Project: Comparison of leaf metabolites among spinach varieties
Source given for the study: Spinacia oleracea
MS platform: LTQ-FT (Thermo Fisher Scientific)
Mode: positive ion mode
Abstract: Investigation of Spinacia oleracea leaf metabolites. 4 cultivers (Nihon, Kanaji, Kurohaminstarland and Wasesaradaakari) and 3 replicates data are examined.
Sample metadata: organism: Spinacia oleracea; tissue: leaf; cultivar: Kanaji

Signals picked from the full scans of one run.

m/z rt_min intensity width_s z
304.641 51.93 1.0e4 89 -
304.637 51.93 6.8e3 36 -
378.027 51.96 1.8e4 90 -
189.018 51.96 1.0e4 11 -
1101.723 51.96 1.0e4 10 -
740.522 51.96 8.2e3 17 -
570.326 51.96 6.2e3 25 -
469.354 51.99 1.7e4 98 -
235.165 51.99 1.1e4 13 -
608.267 51.99 7.5e3 39 -
810.881 51.99 7.2e3 93 -
873.541 51.99 6.1e3 10 -
188.019 52.01 1.2e4 13 -
266.232 52.01 1.2e4 28 -
740.531 52.01 5.9e3 10 -
1103.703 52.01 4.7e3 8 -
780.526 52.04 8.2e3 18 -
984.351 52.04 7.9e3 17 -
394.311 52.07 9.3e3 10 -
1132.738 52.07 9.1e3 67 -
1084.689 52.07 9.1e3 36 -
352.244 52.07 8.9e3 15 -
700.536 52.10 1.4e4 20 -
379.033 52.10 5.2e3 12 -
871.634 52.10 3.3e3 8 -
684.077 52.12 7.5e3 28 -
810.433 52.12 4.3e3 17 -
1123.742 52.12 3.6e3 13 -
609.263 52.15 1.9e4 15 -
619.436 52.15 1.2e4 19 -
189.018 52.15 7.7e3 10 -
617.420 52.18 2.0e4 28 -
419.294 52.18 1.3e4 7 -
249.181 52.18 1.3e4 39 -
583.414 52.21 1.8e4 20 -
778.510 52.21 1.1e4 15 -
783.465 52.24 1.3e4 18 -
601.425 52.26 1.8e4 19 -
589.243 52.26 4.6e3 17 -
609.264 52.29 1.9e4 17 -
